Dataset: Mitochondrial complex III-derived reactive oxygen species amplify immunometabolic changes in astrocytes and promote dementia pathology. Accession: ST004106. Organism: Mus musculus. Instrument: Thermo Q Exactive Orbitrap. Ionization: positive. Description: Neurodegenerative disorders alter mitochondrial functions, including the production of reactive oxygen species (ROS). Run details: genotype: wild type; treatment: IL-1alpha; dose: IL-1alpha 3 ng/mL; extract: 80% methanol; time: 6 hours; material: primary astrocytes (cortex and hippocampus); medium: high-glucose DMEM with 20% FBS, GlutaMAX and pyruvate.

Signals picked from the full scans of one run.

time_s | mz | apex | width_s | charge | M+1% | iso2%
629 | 137.071 | 1.9e7 | 14 | 1 | 6 | -
629 | 147.070 | 8.0e6 | 9 | - | - | -
629 | 118.086 | 4.9e6 | 8 | - | - | -
629 | 130.044 | 2.5e6 | 8 | - | - | -
629 | 147.066 | 1.6e6 | 7 | - | - | -
629 | 499.056 | 1.4e6 | 22 | - | - | -
629 | 707.074 | 1.3e6 | 23 | 1 | 12 | -
629 | 143.048 | 1.2e6 | 12 | - | - | -
629 | 393.049 | 1.0e6 | 22 | - | - | -
629 | 285.046 | 6.9e5 | 23 | - | - | -
629 | 314.032 | 6.7e5 | 13 | - | - | -
629 | 130.041 | 5.0e5 | 9 | - | - | -
631 | 715.062 | 9.6e6 | 22 | 1 | 11 | 54
631 | 338.049 | 3.8e6 | 23 | - | - | -
631 | 719.056 | 2.3e6 | 22 | - | - | -
631 | 178.071 | 2.2e6 | 27 | - | - | -
631 | 552.059 | 1.0e6 | 21 | - | - | -
631 | 721.053 | 8.0e5 | 22 | - | - | -
631 | 283.049 | 4.8e5 | 21 | - | - | -
631 | 398.019 | 4.8e5 | 12 | - | - | -
632 | 147.076 | 1.2e9 | 12 | 1 | 0 | 1
632 | 130.050 | 4.1e8 | 12 | 1 | 0 | 1
632 | 148.079 | 6.8e7 | 12 | 1 | 1 | 1
632 | 171.076 | 3.6e7 | 14 | 1 | 8 | -
632 | 131.053 | 2.2e7 | 12 | 1 | 11 | -
632 | 84.044 | 1.4e7 | 9 | 1 | 5 | -
632 | 101.071 | 9.1e6 | 14 | 1 | 5 | -
632 | 148.073 | 9.0e6 | 12 | 1 | 5 | -
632 | 90.055 | 6.3e6 | 13 | - | - | -
632 | 104.070 | 1.8e6 | 7 | 1 | 11 | -
632 | 712.066 | 1.3e6 | 22 | - | - | -
632 | 225.053 | 1.1e6 | 9 | - | - | -
632 | 442.058 | 8.6e5 | 22 | - | - | -
632 | 550.062 | 4.7e5 | 18 | - | - | -
633 | 310.112 | 1.7e6 | 16 | - | - | -
633 | 230.044 | 8.1e5 | 19 | 1 | 12 | -
633 | 503.049 | 5.5e5 | 22 | - | - | -
633 | 287.043 | 4.9e5 | 23 | - | - | -
634 | 169.058 | 4.0e6 | 8 | 1 | 6 | -
634 | 554.056 | 1.0e6 | 18 | 1 | 54 | 32
634 | 185.032 | 5.7e5 | 8 | - | - | -
635 | 104.070 | 2.8e6 | 17 | 1 | 7 | -
635 | 170.057 | 9.1e5 | 15 | - | - | -
635 | 274.091 | 5.8e5 | 18 | - | - | -
635 | 292.102 | 5.8e5 | 15 | - | - | -
635 | 147.062 | 5.5e5 | 12 | - | - | -
635 | 169.985 | 4.5e5 | 9 | - | - | -
636 | 132.054 | 1.4e6 | 8 | - | - | -
644 | 76.039 | 3.6e6 | 5 | - | - | -
645 | 76.039 | 5.6e6 | 6 | - | - | -
647 | 133.060 | 5.2e6 | 12 | 1 | 4 | -
647 | 332.561 | 3.3e6 | 12 | 2 | 23 | -
647 | 123.055 | 2.7e6 | 20 | 1 | 9 | -
647 | 266.123 | 5.4e5 | 11 | 1 | 15 | -
648 | 664.115 | 4.9e6 | 13 | 1 | 24 | 6
649 | 76.039 | 2.5e7 | 6 | 1 | 3 | 1
649 | 163.071 | 2.4e6 | 11 | - | - | -
649 | 126.022 | 1.6e6 | 6 | - | - | -
649 | 451.073 | 5.4e5 | 9 | 2 | 46 | -
649 | 199.056 | 5.0e5 | 11 | - | - | -
651 | 106.050 | 3.6e7 | 5 | - | - | -
651 | 117.066 | 2.7e6 | 11 | 1 | 4 | 10
652 | 118.061 | 7.9e6 | 13 | 1 | 3 | -
652 | 227.113 | 7.2e6 | 12 | 1 | 9 | -
652 | 98.071 | 1.1e6 | 17 | 1 | 7 | -
652 | 320.090 | 5.8e5 | 11 | - | - | -
653 | 216.063 | 2.3e7 | 12 | 1 | 5 | 1
653 | 309.128 | 1.7e7 | 11 | 1 | 12 | 2
653 | 131.053 | 2.4e6 | 9 | - | - | -
653 | 284.079 | 1.7e6 | 13 | 1 | 12 | -
653 | 431.118 | 1.1e6 | 9 | 1 | 11 | -
653 | 198.052 | 1.1e6 | 12 | - | - | -
653 | 318.129 | 5.9e5 | 27 | - | - | -
653 | 254.018 | 5.4e5 | 9 | - | - | -
653 | 188.066 | 4.5e5 | 9 | - | - | -
654 | 118.086 | 8.3e6 | 41 | 1 | 6 | 1
654 | 238.045 | 5.3e6 | 11 | 1 | 7 | -
654 | 150.076 | 8.5e5 | 11 | - | - | -
654 | 260.026 | 7.7e5 | 11 | - | - | -
654 | 453.100 | 5.0e5 | 8 | - | - | -
654 | 453.087 | 4.5e5 | 8 | 1 | 27 | -
655 | 212.095 | 9.2e6 | 18 | 1 | 7 | 5
655 | 88.039 | 3.4e6 | 7 | 1 | 3 | -
655 | 162.076 | 1.7e6 | 11 | 1 | 8 | -
655 | 152.047 | 9.2e5 | 306 | - | - | -
655 | 343.074 | 7.8e5 | 9 | 1 | 21 | 12
655 | 171.113 | 5.2e5 | 26 | - | - | -
655 | 218.149 | 4.6e5 | 12 | - | - | -
657 | 106.050 | 9.2e7 | 7 | 1 | 0 | 1
657 | 156.077 | 4.2e7 | 15 | 1 | 6 | -
657 | 107.053 | 3.0e6 | 11 | - | - | -
657 | 258.110 | 2.2e6 | 18 | 1 | 8 | -
657 | 104.070 | 2.0e6 | 11 | - | - | -
657 | 90.055 | 1.9e6 | 11 | - | - | -
657 | 110.071 | 1.0e6 | 17 | - | - | -
657 | 150.013 | 6.8e5 | 11 | - | - | -
657 | 272.079 | 5.5e5 | 12 | 1 | 10 | -
657 | 448.117 | 4.9e5 | 7 | 1 | 23 | -
658 | 331.110 | 2.1e6 | 9 | 1 | 12 | -
658 | 365.105 | 1.8e6 | 9 | 1 | 16 | -
658 | 169.058 | 1.7e6 | 11 | 1 | 5 | -
658 | 338.104 | 8.7e5 | 7 | - | - | -
658 | 233.061 | 8.0e5 | 10 | 1 | 17 | 16
658 | 274.088 | 6.9e5 | 10 | - | - | -
658 | 298.096 | 6.7e5 | 12 | 1 | 16 | -
658 | 164.092 | 5.6e5 | 10 | - | - | -
658 | 175.119 | 5.1e5 | 11 | - | - | -
658 | 157.074 | 4.7e5 | 15 | - | - | -
659 | 399.144 | 2.3e7 | 11 | 1 | 16 | 4
659 | 176.103 | 1.4e7 | 10 | 1 | 6 | 1
659 | 159.076 | 4.7e6 | 10 | 1 | 6 | -
659 | 83.060 | 3.5e6 | 21 | - | - | -
659 | 194.084 | 5.8e5 | 20 | 1 | 14 | -
659 | 250.093 | 5.4e5 | 12 | - | - | -
659 | 234.076 | 5.4e5 | 10 | - | - | -
659 | 238.092 | 4.8e5 | 12 | - | - | -
659 | 260.073 | 4.6e5 | 8 | - | - | -
660 | 262.050 | 1.6e7 | 18 | 1 | 3 | 3
660 | 198.084 | 2.5e6 | 7 | 1 | 6 | -
660 | 164.074 | 8.1e5 | 12 | - | - | -
660 | 214.058 | 5.5e5 | 7 | - | - | -
660 | 340.027 | 4.5e5 | 5 | - | - | -
661 | 263.049 | 4.7e5 | 7 | - | - | -
664 | 206.055 | 2.8e6 | 15 | - | - | -
664 | 120.065 | 1.8e6 | 8 | - | - | -
664 | 251.069 | 7.4e5 | 18 | - | - | -
664 | 311.084 | 6.7e5 | 8 | 1 | 12 | -
664 | 222.029 | 4.9e5 | 10 | - | - | -
665 | 286.590 | 8.1e5 | 7 | 2 | 35 | -
666 | 378.123 | 1.0e6 | 8 | 2 | 33 | -
666 | 389.121 | 1.0e6 | 8 | 1 | 10 | -
666 | 582.209 | 8.7e5 | 8 | 1 | 19 | -
666 | 395.160 | 7.5e5 | 13 | 1 | 17 | -
667 | 427.105 | 2.9e6 | 10 | 1 | 15 | -
667 | 184.062 | 9.7e5 | 11 | - | - | -
667 | 184.086 | 6.2e5 | 15 | - | - | -
667 | 550.204 | 6.0e5 | 7 | 1 | 23 | -
667 | 268.102 | 4.9e5 | 17 | - | - | -
669 | 367.139 | 6.7e7 | 10 | 1 | 11 | 2
669 | 81.045 | 9.2e5 | 372 | - | - | -
670 | 184.073 | 3.5e8 | 15 | 1 | 6 | 1
670 | 185.070 | 1.2e6 | 12 | - | - | -
671 | 125.000 | 7.2e5 | 17 | - | - | -
672 | 513.140 | 1.5e6 | 15 | 1 | 21 | 3
672 | 339.107 | 9.9e5 | 11 | 1 | 12 | -
672 | 428.178 | 7.8e5 | 11 | 1 | 21 | -
672 | 156.042 | 7.5e5 | 14 | - | - | -
673 | 491.156 | 4.6e6 | 13 | 1 | 18 | 4
674 | 118.086 | 7.4e6 | 7 | - | - | -
674 | 219.097 | 1.2e6 | 14 | 1 | 11 | -
676 | 250.047 | 5.7e5 | 15 | - | - | -
677 | 245.113 | 1.9e6 | 13 | 1 | 11 | -
677 | 123.055 | 1.1e6 | 5 | - | - | -
677 | 179.048 | 1.0e6 | 14 | - | - | -
678 | 308.090 | 1.1e8 | 14 | 1 | 11 | 4
678 | 615.173 | 2.4e6 | 12 | 1 | 25 | 12
678 | 276.118 | 1.7e6 | 14 | 1 | 13 | -
678 | 98.071 | 9.9e5 | 18 | 1 | 7 | -
679 | 83.060 | 3.9e6 | 25 | - | - | -
679 | 637.155 | 7.7e5 | 13 | 1 | 19 | -
679 | 233.058 | 4.9e5 | 13 | - | - | -
680 | 131.053 | 7.7e5 | 6 | - | - | -
682 | 306.129 | 7.0e6 | 12 | 1 | 11 | 2
682 | 120.065 | 1.4e6 | 19 | - | - | -
682 | 148.052 | 6.4e5 | 15 | - | - | -
683 | 171.076 | 2.6e6 | 6 | - | - | -
683 | 175.071 | 5.4e5 | 12 | - | - | -
684 | 102.055 | 3.9e6 | 6 | - | - | -
685 | 249.107 | 1.3e7 | 12 | 1 | 10 | 1
685 | 330.072 | 9.0e6 | 18 | 1 | 11 | 4
685 | 148.054 | 1.5e6 | 9 | - | - | -
685 | 328.111 | 1.3e6 | 11 | 1 | 11 | -
685 | 346.046 | 1.3e6 | 17 | 1 | 14 | 10
685 | 477.113 | 6.4e5 | 13 | 1 | 38 | 18
687 | 148.060 | 2.5e8 | 13 | 1 | 0 | 1
687 | 84.044 | 3.3e6 | 8 | 1 | 5 | -
687 | 116.070 | 1.5e6 | 5 | - | - | -
687 | 271.089 | 7.4e5 | 11 | 1 | 11 | -
687 | 282.118 | 4.7e5 | 13 | 1 | 7 | -
689 | 130.050 | 3.3e7 | 13 | 1 | 5 | 1
689 | 149.063 | 1.4e7 | 13 | 1 | 2 | 1
689 | 102.055 | 5.1e6 | 8 | 1 | 5 | -
689 | 171.076 | 3.8e6 | 9 | 1 | 7 | -
689 | 317.082 | 1.4e6 | 11 | 1 | 18 | 12
690 | 148.055 | 1.2e6 | 10 | - | - | -
690 | 231.097 | 1.0e6 | 14 | 1 | 14 | -
691 | 288.074 | 1.8e6 | 14 | 1 | 9 | 5
692 | 310.056 | 4.6e5 | 11 | - | - | -
693 | 98.060 | 6.9e5 | 7 | - | - | -
695 | 162.076 | 1.2e8 | 13 | 1 | 7 | 1
695 | 144.065 | 1.4e7 | 13 | 1 | 7 | 1
695 | 212.095 | 4.3e6 | 26 | - | - | -
695 | 116.070 | 4.0e6 | 12 | 1 | 5 | -
695 | 331.098 | 1.1e6 | 12 | 1 | 20 | 13
695 | 185.092 | 7.5e5 | 13 | 1 | 9 | -
696 | 184.058 | 1.6e6 | 12 | 1 | 6 | -
696 | 345.113 | 6.1e5 | 10 | 1 | 22 | 16
696 | 225.072 | 5.0e5 | 81 | 1 | 12 | -
701 | 88.039 | 1.2e6 | 7 | 1 | 4 | -
702 | 116.034 | 7.1e5 | 13 | - | - | -
703 | 134.045 | 2.1e7 | 12 | 1 | 5 | 1
703 | 157.061 | 4.8e5 | 12 | 1 | 7 | -
704 | 276.118 | 9.8e5 | 21 | 1 | 11 | -
704 | 219.097 | 7.6e5 | 12 | 1 | 8 | -
709 | 275.052 | 1.9e6 | 12 | 1 | 8 | 2
710 | 205.082 | 6.0e6 | 12 | 1 | 8 | 2
710 | 204.134 | 5.1e5 | 17 | 1 | 9 | -
712 | 199.043 | 8.5e5 | 15 | 1 | 5 | -
713 | 164.055 | 5.6e6 | 13 | 1 | 5 | 1
715 | 104.070 | 1.7e6 | 64 | - | - | -
715 | 234.077 | 1.0e6 | 17 | 1 | 8 | 5
715 | 310.112 | 9.7e5 | 15 | 1 | 14 | -
715 | 203.052 | 8.0e5 | 11 | 1 | 6 | -
715 | 160.075 | 5.7e5 | 37 | 1 | 11 | -
715 | 244.079 | 5.1e5 | 11 | 1 | 9 | -
716 | 277.139 | 2.1e6 | 10 | 1 | 11 | -
716 | 283.045 | 1.0e6 | 9 | - | - | -
716 | 263.061 | 7.0e5 | 16 | 1 | 14 | 14
716 | 276.155 | 6.0e5 | 13 | 1 | 13 | -
716 | 164.008 | 5.2e5 | 12 | - | - | -
716 | 105.042 | 4.8e5 | 17 | - | - | -
718 | 142.026 | 7.8e6 | 13 | 1 | 2 | 1
719 | 173.021 | 1.3e6 | 12 | 1 | 4 | -
720 | 242.077 | 4.4e6 | 12 | 1 | 9 | -
723 | 83.060 | 2.9e6 | 21 | - | - | -
723 | 235.092 | 2.7e6 | 13 | 1 | 9 | 1
723 | 292.113 | 1.1e6 | 12 | 1 | 12 | -
723 | 98.071 | 9.2e5 | 225 | - | - | -
723 | 260.196 | 7.5e5 | 20 | 1 | 13 | -
724 | 353.061 | 1.0e6 | 11 | 1 | 8 | -
725 | 223.074 | 1.6e6 | 15 | 1 | 7 | -
728 | 212.043 | 3.6e7 | 11 | 1 | 4 | 1
728 | 423.078 | 2.9e6 | 9 | 1 | 10 | 2
728 | 132.077 | 2.2e6 | 11 | 1 | 5 | -
728 | 234.025 | 8.9e5 | 12 | 1 | 6 | -
728 | 470.143 | 8.5e5 | 15 | 1 | 21 | 4
728 | 114.066 | 7.2e5 | 21 | 1 | 5 | -
728 | 634.113 | 5.1e5 | 7 | 1 | 14 | -
730 | 120.065 | 1.3e6 | 91 | - | - | -
731 | 83.060 | 3.0e6 | 24 | - | - | -
732 | 309.165 | 6.8e5 | 12 | 1 | 13 | -
734 | 337.171 | 2.4e6 | 12 | 1 | 13 | 2
734 | 206.077 | 2.0e6 | 95 | - | - | -
734 | 615.153 | 9.3e5 | 12 | 1 | 22 | 6
734 | 324.058 | 5.7e5 | 18 | 1 | 10 | -
735 | 608.087 | 4.6e6 | 11 | 1 | 19 | 5
735 | 625.114 | 9.4e5 | 11 | 1 | 24 | 5
736 | 249.053 | 2.5e6 | 9 | 1 | 8 | 4
736 | 630.071 | 5.1e5 | 9 | 1 | 19 | -
739 | 335.073 | 5.5e5 | 10 | 1 | 9 | -
740 | 204.086 | 3.2e7 | 8 | 1 | 9 | 1
740 | 186.076 | 1.0e7 | 8 | 1 | 9 | 1
740 | 138.055 | 4.7e6 | 8 | 1 | 7 | -
740 | 144.065 | 2.1e6 | 10 | 1 | 6 | -
740 | 428.036 | 2.1e6 | 7 | 1 | 11 | -
740 | 168.065 | 1.7e6 | 10 | 1 | 11 | -
740 | 126.055 | 9.1e5 | 22 | 1 | 6 | -
740 | 243.073 | 7.5e5 | 12 | 1 | 7 | -
740 | 263.027 | 6.4e5 | 39 | 1 | 14 | -
743 | 414.883 | 4.1e6 | 21 | 1 | 13 | 11
743 | 98.984 | 2.5e6 | 16 | - | - | -
743 | 357.933 | 2.4e6 | 21 | 1 | 14 | 13
743 | 433.886 | 1.6e6 | 29 | - | - | -
743 | 400.900 | 9.5e5 | 25 | - | - | -
743 | 144.982 | 8.3e5 | 51 | 1 | 4 | -
745 | 140.010 | 3.6e6 | 16 | 1 | 2 | 1
745 | 196.961 | 1.2e6 | 16 | - | - | -
745 | 300.983 | 9.5e5 | 23 | 1 | 14 | 15
745 | 116.011 | 7.9e5 | 16 | - | - | -
748 | 192.032 | 2.1e7 | 16 | 1 | 7 | 5
748 | 146.027 | 3.6e6 | 16 | 1 | 6 | 4
749 | 416.859 | 4.4e6 | 27 | - | - | -
749 | 336.893 | 1.4e6 | 29 | - | - | -
758 | 243.026 | 9.3e5 | 20 | - | - | -
765 | 291.129 | 4.8e6 | 12 | 1 | 11 | 2
770 | 438.841 | 1.1e6 | 43 | 1 | 5 | 3
770 | 243.074 | 5.4e5 | 22 | 1 | 7 | -
779 | 132.077 | 1.2e6 | 5 | - | - | -
779 | 436.865 | 4.5e5 | 25 | 1 | 14 | 7
780 | 147.076 | 4.9e6 | 17 | 1 | 6 | 1
780 | 258.109 | 2.0e6 | 27 | 1 | 9 | -
781 | 186.016 | 1.8e6 | 12 | 1 | 3 | -
783 | 310.112 | 1.5e6 | 14 | 1 | 13 | 2
785 | 83.060 | 2.4e6 | 14 | - | - | -
788 | 203.150 | 1.4e6 | 27 | 1 | 9 | -
791 | 725.924 | 1.2e6 | 25 | 1 | 25 | 19
792 | 83.060 | 2.8e6 | 40 | - | - | -
792 | 166.051 | 4.9e5 | 276 | - | - | -
794 | 508.002 | 1.1e7 | 16 | 1 | 12 | 3
794 | 570.998 | 7.6e6 | 15 | 1 | 27 | 16
794 | 627.948 | 1.9e6 | 17 | 1 | 25 | 18
794 | 546.998 | 9.0e5 | 15 | 1 | 27 | 15
795 | 529.971 | 6.0e6 | 15 | 1 | 25 | 15
795 | 136.062 | 1.7e6 | 46 | 1 | 6 | -
796 | 165.051 | 4.3e6 | 245 | - | - | -
796 | 206.077 | 2.5e6 | 271 | 1 | 5 | 15
796 | 183.061 | 4.7e5 | 270 | 1 | 6 | 16
797 | 212.095 | 4.9e6 | 27 | 1 | 7 | 4
797 | 584.087 | 3.3e6 | 15 | 1 | 18 | 5
797 | 405.008 | 2.5e6 | 16 | 1 | 11 | 3
797 | 422.035 | 1.7e6 | 17 | 1 | 10 | 3
802 | 388.341 | 4.8e5 | 420 | - | - | -
803 | 248.076 | 4.6e5 | 26 | 1 | 10 | -
808 | 277.102 | 5.7e5 | 14 | 1 | 13 | -
812 | 414.883 | 5.0e5 | 51 | 1 | 13 | 7
825 | 635.141 | 6.0e5 | 14 | 1 | 24 | 9
826 | 613.158 | 5.9e6 | 14 | 1 | 25 | 9
826 | 189.159 | 3.1e6 | 16 | 1 | 10 | 1
826 | 307.083 | 5.2e5 | 14 | - | - | -
827 | 104.070 | 1.2e6 | 290 | 1 | 5 | -
834 | 83.060 | 2.1e6 | 27 | - | - | -
849 | 355.018 | 7.5e5 | 13 | 1 | 8 | -
867 | 83.060 | 2.0e6 | 19 | - | - | -
867 | 502.001 | 1.5e6 | 16 | 1 | 11 | 4
867 | 547.971 | 1.1e6 | 16 | 1 | 25 | 15
867 | 484.975 | 9.5e5 | 16 | 1 | 10 | -
867 | 523.971 | 6.1e5 | 18 | 1 | 20 | 12
867 | 506.944 | 4.8e5 | 15 | 1 | 23 | -
880 | 483.991 | 1.2e6 | 17 | 1 | 12 | 3
883 | 133.097 | 2.1e6 | 27 | 1 | 6 | -
883 | 116.070 | 1.1e6 | 29 | 1 | 6 | -
883 | 505.959 | 6.9e5 | 17 | - | - | -
884 | 123.055 | 1.0e6 | 95 | - | - | -
888 | 316.051 | 8.5e5 | 18 | 1 | 17 | 13
888 | 297.056 | 5.4e5 | 18 | 1 | 17 | 14
888 | 215.016 | 4.8e5 | 14 | 1 | 7 | -
903 | 144.102 | 1.5e6 | 22 | 1 | 8 | -
904 | 161.128 | 1.1e7 | 22 | 1 | 8 | -
912 | 246.181 | 2.3e6 | 23 | 1 | 12 | 1
925 | 523.997 | 6.9e5 | 19 | 1 | 12 | 4
936 | 130.086 | 9.7e6 | 6 | - | - | -
941 | 147.117 | 4.5e5 | 19 | - | - | -
943 | 84.081 | 7.9e5 | 10 | 1 | 7 | -
943 | 598.067 | 7.5e5 | 16 | 1 | 18 | -
943 | 147.108 | 5.1e5 | 10 | - | - | -
946 | 147.112 | 7.9e7 | 20 | 1 | 7 | -
946 | 129.102 | 9.7e5 | 20 | 1 | 7 | -
946 | 169.094 | 9.5e5 | 28 | - | - | -
947 | 130.086 | 1.8e7 | 16 | 1 | 6 | -
947 | 84.081 | 8.8e5 | 10 | 1 | 6 | -
947 | 152.047 | 8.6e5 | 107 | - | - | -
947 | 358.200 | 6.4e5 | 18 | 1 | 16 | -
947 | 148.110 | 5.7e5 | 19 | 1 | 7 | -
947 | 229.103 | 5.6e5 | 29 | 1 | 12 | 15
948 | 114.091 | 9.7e5 | 387 | - | - | -
948 | 147.119 | 5.2e5 | 19 | - | - | -
967 | 158.092 | 5.2e5 | 11 | - | - | -
970 | 83.060 | 1.9e6 | 100 | - | - | -
971 | 175.110 | 5.5e5 | 16 | - | - | -
974 | 175.111 | 7.2e5 | 23 | - | - | -
975 | 123.055 | 1.1e6 | 5 | - | - | -
977 | 175.119 | 1.0e8 | 29 | 1 | 7 | -
977 | 176.116 | 1.4e6 | 28 | - | - | -
977 | 197.100 | 9.9e5 | 25 | 1 | 7 | -
977 | 158.092 | 7.5e5 | 10 | 1 | 7 | -
977 | 186.034 | 5.5e5 | 164 | - | - | -
980 | 116.070 | 4.9e5 | 37 | 1 | 6 | -
982 | 167.048 | 6.2e5 | 273 | - | - | -
984 | 163.133 | 3.5e6 | 415 | - | - | -
984 | 83.060 | 1.8e6 | 74 | - | - | -
984 | 98.071 | 5.0e5 | 86 | - | - | -
999 | 189.134 | 1.2e6 | 28 | - | - | -
1011 | 322.076 | 2.2e6 | 16 | 1 | 13 | 3
1011 | 344.058 | 1.1e6 | 14 | 1 | 12 | 2
1021 | 165.051 | 4.0e6 | 34 | - | - | -
1034 | 123.055 | 1.0e6 | 74 | - | - | -
1045 | 225.071 | 5.0e5 | 271 | - | - | -
1051 | 167.048 | 5.5e5 | 7 | - | - | -
